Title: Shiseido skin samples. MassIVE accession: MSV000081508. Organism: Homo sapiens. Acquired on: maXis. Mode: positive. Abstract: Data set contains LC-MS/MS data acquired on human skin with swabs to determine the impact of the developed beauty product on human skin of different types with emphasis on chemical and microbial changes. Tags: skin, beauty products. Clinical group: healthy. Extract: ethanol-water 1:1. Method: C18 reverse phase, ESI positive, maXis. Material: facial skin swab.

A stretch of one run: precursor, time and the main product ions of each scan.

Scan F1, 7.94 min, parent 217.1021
#m/e, INTENSITY
175.020, 0.14
200.923, 1.00
215.086, 0.35

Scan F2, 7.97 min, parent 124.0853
#m/e, INTENSITY
83.056, 0.12
105.954, 0.13
124.084, 1.00

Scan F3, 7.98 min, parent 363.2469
#m/e, INTENSITY
185.893, 0.15
202.098, 0.23
238.919, 0.16
252.120, 0.16
300.892, 0.22
322.828, 0.07
329.234, 0.23
331.877, 0.26
335.955, 0.10
363.250, 1.00

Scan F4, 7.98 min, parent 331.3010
#m/e, INTENSITY
113.075, 0.37
127.091, 0.38
149.062, 0.50
188.961, 0.37
215.185, 0.70
247.866, 0.31
285.893, 0.35
304.824, 0.37
311.898, 0.49
313.300, 0.41
314.289, 0.56
315.123, 0.55
329.192, 1.00
329.242, 0.45

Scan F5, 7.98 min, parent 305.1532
#m/e, INTENSITY
113.059, 0.09
162.903, 0.07
193.082, 0.03
234.115, 0.08
235.896, 0.06
244.107, 0.03
263.903, 0.12
283.889, 0.06
305.155, 1.00

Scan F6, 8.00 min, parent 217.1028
#m/e, INTENSITY
216.087, 0.30
216.110, 0.14
217.058, 0.13
217.105, 1.00

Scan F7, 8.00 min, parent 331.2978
#m/e, INTENSITY
124.038, 0.16
132.084, 0.28
165.923, 0.09
262.219, 0.13
262.874, 0.20
275.241, 0.04
285.261, 0.12
291.204, 0.19
312.287, 0.19
313.291, 0.48
314.299, 0.19
329.187, 0.34
331.300, 1.00

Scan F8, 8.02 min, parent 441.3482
#m/e, INTENSITY
140.105, 0.07
146.069, 0.08
162.905, 0.06
166.133, 0.03
184.896, 0.08
197.165, 0.09
201.071, 0.06
245.983, 0.09
257.181, 0.03
274.818, 0.05
282.822, 0.06
369.290, 0.05
375.311, 0.06
377.125, 0.06
399.798, 0.09
410.287, 0.08
422.372, 0.05
425.381, 0.05
439.028, 0.01
439.329, 0.06
441.353, 1.00

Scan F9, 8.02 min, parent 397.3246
#m/e, INTENSITY
115.102, 0.69
177.010, 0.10
187.118, 1.00
235.896, 0.31
292.204, 0.25
301.072, 0.64
354.378, 0.55
359.858, 0.73
369.207, 0.51
382.832, 0.64
394.196, 0.63
395.327, 0.67

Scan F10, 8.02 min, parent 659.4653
#m/e, INTENSITY
286.129, 0.06
339.099, 0.05
344.082, 0.07
347.248, 0.01
364.978, 0.05
373.218, 0.05
375.193, 0.05
376.215, 0.04
388.844, 0.05
399.352, 0.06
413.720, 0.04
454.786, 0.04
462.945, 0.05
483.351, 0.02
572.062, 0.09
579.340, 0.04
583.434, 0.03
587.429, 0.03
594.490, 0.01
596.424, 0.08
598.794, 0.02
611.496, 0.04
639.453, 0.04
641.155, 0.02
657.436, 0.09
659.468, 1.00

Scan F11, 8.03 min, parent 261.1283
#m/e, INTENSITY
80.947, 0.07
162.071, 0.07
219.876, 0.02
237.927, 0.05
238.004, 0.05
238.918, 0.06
255.894, 0.01
257.889, 0.08
261.126, 1.00

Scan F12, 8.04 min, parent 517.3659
#m/e, INTENSITY
156.074, 0.08
162.890, 0.07
170.992, 0.06
200.004, 0.08
203.906, 0.02
336.797, 0.07
344.771, 0.04
384.768, 0.11
422.728, 0.08
463.752, 0.06
495.404, 0.06
515.077, 0.06
515.738, 0.09
517.365, 1.00

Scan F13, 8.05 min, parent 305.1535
#m/e, INTENSITY
262.834, 0.07
263.893, 0.08
264.061, 0.07
264.123, 0.02
303.209, 0.01
305.154, 1.00

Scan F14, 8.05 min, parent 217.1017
#m/e, INTENSITY
133.934, 0.13
151.938, 0.21
176.079, 0.04
217.105, 1.00

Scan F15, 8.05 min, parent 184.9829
#m/e, INTENSITY
98.959, 0.21
115.963, 0.17
132.967, 0.08
143.965, 0.30
148.963, 0.30
150.979, 0.18
161.981, 0.05
162.108, 0.10
179.981, 1.00
181.976, 0.36

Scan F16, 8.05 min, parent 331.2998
#m/e, INTENSITY
99.064, 0.68
121.052, 0.29
180.909, 0.51
182.144, 0.60
253.297, 0.45
285.890, 1.00
295.275, 0.55
310.846, 0.69
329.198, 0.55

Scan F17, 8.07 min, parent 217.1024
#m/e, INTENSITY
80.949, 0.95
151.943, 1.00
172.229, 0.27
200.538, 0.32

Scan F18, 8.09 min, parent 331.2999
#m/e, INTENSITY
101.060, 0.13
119.073, 0.25
231.136, 0.09
275.230, 0.15
283.895, 0.15
284.810, 0.11
285.218, 0.17
313.295, 0.14
315.236, 0.10
329.196, 0.12
331.298, 1.00

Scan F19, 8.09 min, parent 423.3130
#m/e, INTENSITY
170.153, 0.13
237.110, 0.11
240.917, 0.16
300.880, 0.10
308.909, 0.29
348.902, 0.05
405.327, 0.09
421.204, 0.10
421.308, 0.11
423.317, 1.00

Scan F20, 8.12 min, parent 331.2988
#m/e, INTENSITY
95.015, 0.23
121.068, 0.19
179.191, 0.14
180.915, 0.19
198.006, 0.12
251.267, 0.12
268.831, 0.13
283.894, 0.17
286.875, 0.16
315.259, 0.02
331.303, 1.00

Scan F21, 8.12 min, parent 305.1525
#m/e, INTENSITY
90.978, 0.83
158.975, 1.00
162.097, 0.69
184.880, 0.70
203.875, 0.62
216.861, 0.60
219.880, 0.36
253.903, 0.43
268.269, 0.58
279.902, 0.36
281.846, 0.24
281.901, 0.97
302.303, 0.47

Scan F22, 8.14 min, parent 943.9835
#m/e, INTENSITY
129.054, 0.09
184.887, 0.04
283.278, 0.08
312.292, 0.07
385.193, 0.10
424.276, 0.04
456.765, 0.06
461.338, 0.02
486.678, 0.03
486.886, 0.05
506.686, 0.04
517.471, 0.06
559.288, 0.02
561.733, 0.05
647.547, 0.05
658.632, 0.05
768.538, 0.07
788.911, 0.09
790.979, 0.02
791.967, 0.05
794.253, 0.04
897.676, 0.06
907.631, 0.06
909.587, 0.03
943.995, 1.00

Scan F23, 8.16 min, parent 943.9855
#m/e, INTENSITY
308.941, 0.06
420.236, 0.06
427.327, 0.02
478.666, 0.08
494.742, 0.06
560.626, 0.02
611.921, 0.09
632.672, 0.12
643.201, 0.03
657.353, 0.07
663.435, 0.08
671.484, 0.05
725.136, 0.09
774.988, 0.05
787.667, 0.08
805.481, 0.04
851.659, 0.10
864.954, 0.04
865.628, 0.08
894.781, 0.06
904.571, 0.04
916.312, 0.05
919.740, 0.02
922.921, 0.01
941.593, 0.06
943.995, 1.00

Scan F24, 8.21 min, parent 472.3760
#m/e, INTENSITY
94.074, 0.11
170.115, 0.10
196.130, 0.28
209.184, 0.03
213.018, 0.13
224.167, 0.12
242.850, 0.12
293.030, 0.02
294.074, 0.10
325.307, 0.13
384.788, 0.06
437.343, 0.09
453.307, 0.07
454.365, 0.06
470.710, 0.09
472.381, 1.00

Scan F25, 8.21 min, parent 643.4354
#m/e, INTENSITY
89.058, 0.07
238.213, 0.11
325.108, 0.14
355.072, 0.07
359.158, 0.07
391.293, 0.06
393.198, 0.09
449.319, 0.07
500.361, 0.07
530.643, 0.08
543.275, 0.09
569.399, 0.10
569.458, 0.04
571.380, 0.09
571.422, 0.14
577.375, 0.09
589.498, 0.08
608.622, 0.07
611.408, 0.12
612.407, 0.08
635.895, 0.16
637.165, 0.11
640.427, 0.08
640.694, 0.07
641.330, 0.05
641.405, 0.07
641.455, 0.40
643.433, 1.00

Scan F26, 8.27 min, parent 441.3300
#m/e, INTENSITY
157.099, 0.14
176.092, 0.15
284.807, 0.10
285.257, 0.12
306.884, 0.07
322.803, 0.08
323.817, 0.08
329.194, 0.11
365.279, 0.16
396.214, 0.08
396.803, 0.12
398.846, 0.11
407.377, 0.10
429.277, 0.10
435.092, 0.04
439.244, 0.10
439.310, 0.10
439.346, 0.16
441.335, 1.00

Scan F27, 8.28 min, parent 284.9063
#m/e, INTENSITY
76.075, 0.05
157.824, 0.10
193.867, 0.08
215.889, 0.20
216.920, 0.15
241.114, 0.12
243.111, 0.19
256.888, 0.19
261.894, 0.32
263.893, 0.39
279.903, 1.00
280.902, 0.14
281.899, 0.30

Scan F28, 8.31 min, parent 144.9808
#m/e, INTENSITY
121.964, 1.00
144.978, 0.32

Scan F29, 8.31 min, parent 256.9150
#m/e, INTENSITY
172.919, 0.50
175.030, 0.09
176.102, 0.35
199.087, 0.34
203.005, 0.26
215.888, 0.34
233.899, 1.00
239.147, 0.64
246.904, 0.39
251.910, 0.30
255.110, 0.22
255.155, 0.36

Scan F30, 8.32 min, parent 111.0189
#m/e, INTENSITY
109.021, 1.00

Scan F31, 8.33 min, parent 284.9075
#m/e, INTENSITY
186.984, 0.36
192.899, 0.33
202.873, 0.26
215.887, 0.34
218.919, 0.24
218.942, 0.54
233.898, 0.22
261.893, 0.27
261.927, 0.43
263.892, 0.45
279.903, 1.00
280.287, 0.07
283.173, 0.31
283.253, 0.34

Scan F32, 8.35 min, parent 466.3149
#m/e, INTENSITY
184.892, 0.42
275.775, 0.26
278.781, 0.27
329.681, 0.24
400.798, 0.20
422.789, 0.15
431.344, 0.09
448.758, 0.14
466.316, 1.00

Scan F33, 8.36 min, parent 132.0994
#m/e, INTENSITY
86.093, 0.44
114.957, 0.46
115.962, 0.24
132.100, 1.00

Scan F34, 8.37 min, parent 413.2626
#m/e, INTENSITY
190.901, 0.22
249.256, 0.17
272.904, 0.15
320.851, 0.07
339.343, 0.18
354.928, 0.15
370.803, 0.17
395.749, 0.15
413.260, 1.00

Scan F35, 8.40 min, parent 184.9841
#m/e, INTENSITY
99.966, 0.26
130.952, 0.26
160.009, 0.14
161.966, 0.41
161.997, 0.31
179.978, 1.00

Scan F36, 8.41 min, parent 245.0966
#m/e, INTENSITY
124.092, 0.28
172.107, 0.99
189.088, 0.87
202.075, 1.00

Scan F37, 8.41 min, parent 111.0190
#m/e, INTENSITY
93.952, 0.18
100.011, 0.68
106.012, 1.00
109.017, 0.48

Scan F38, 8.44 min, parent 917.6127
#m/e, INTENSITY
226.878, 0.06
227.196, 0.09
227.922, 0.07
228.205, 0.07
229.922, 0.16
248.915, 0.09
319.930, 0.08
341.935, 0.07
350.973, 0.08
429.980, 0.07
432.089, 0.07
452.927, 0.08
543.963, 0.18
563.974, 0.12
565.962, 0.22
566.184, 0.08
566.946, 0.06
638.883, 0.07
657.961, 0.10
677.981, 0.27
689.442, 0.09
709.456, 0.08
749.465, 1.00
750.469, 0.30
751.455, 0.09
789.989, 0.51
799.393, 0.07
917.621, 0.41

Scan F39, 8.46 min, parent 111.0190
#m/e, INTENSITY
100.015, 1.00
104.133, 0.17

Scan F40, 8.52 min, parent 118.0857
#m/e, INTENSITY
118.087, 1.00

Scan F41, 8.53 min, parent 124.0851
#m/e, INTENSITY
123.091, 0.11
124.086, 1.00
124.116, 0.04

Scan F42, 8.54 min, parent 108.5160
#m/e, INTENSITY
107.968, 1.00

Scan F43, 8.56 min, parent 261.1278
#m/e, INTENSITY
88.035, 0.02
177.865, 0.06
202.917, 0.08
214.973, 0.02
220.869, 0.09
234.170, 0.07
236.997, 0.02
252.923, 0.11
261.129, 1.00

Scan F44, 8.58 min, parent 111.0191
#m/e, INTENSITY
86.943, 0.39
97.012, 1.00

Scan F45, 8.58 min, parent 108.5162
#m/e, INTENSITY
108.080, 0.92
108.515, 1.00

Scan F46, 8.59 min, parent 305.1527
#m/e, INTENSITY
155.111, 0.01
203.899, 0.07
236.084, 0.05
245.079, 0.03
245.866, 0.04
262.832, 0.03
262.894, 0.11
263.886, 0.05
264.232, 0.05
264.888, 0.03
267.219, 0.01
283.936, 0.04
303.299, 0.03
305.155, 1.00

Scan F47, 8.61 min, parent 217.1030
#m/e, INTENSITY
159.099, 0.11
217.106, 1.00

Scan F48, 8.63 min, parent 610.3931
#m/e, INTENSITY
107.993, 0.05
226.064, 0.04
227.199, 0.66
228.204, 0.14
229.200, 0.06
230.221, 0.05
233.171, 0.05
239.875, 0.03
324.299, 0.05
333.197, 0.05
335.381, 0.04
347.208, 0.06
365.700, 0.05
372.091, 0.06
399.227, 0.05
421.327, 0.06
424.733, 0.04
467.386, 0.06
470.319, 0.04
519.880, 0.04
549.725, 0.05
602.399, 0.04
607.925, 0.13
608.413, 0.05
608.654, 0.06
610.397, 1.00

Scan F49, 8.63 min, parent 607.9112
#m/e, INTENSITY
107.964, 0.08
204.919, 0.05
208.907, 0.06
225.263, 0.10
226.905, 0.04
227.199, 1.00
228.202, 0.04
284.814, 0.06
315.263, 0.03
339.254, 0.07
395.221, 0.08
397.239, 0.04
430.247, 0.10
444.718, 0.03
473.050, 0.03
482.810, 0.09
529.826, 0.03
544.719, 0.03
563.374, 0.04
598.922, 0.04
602.360, 0.06

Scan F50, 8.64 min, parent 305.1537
#m/e, INTENSITY
163.905, 0.06
210.083, 0.04
216.896, 0.03
238.901, 0.04
247.900, 0.06
264.232, 0.04
285.081, 0.02
303.140, 0.04
305.156, 1.00

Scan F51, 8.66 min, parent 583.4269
#m/e, INTENSITY
109.106, 0.03
117.091, 0.04
123.118, 0.03
141.165, 0.03
184.159, 0.03
227.198, 1.00
228.203, 0.16
295.216, 0.04
377.219, 0.04
511.406, 0.04
572.352, 0.04
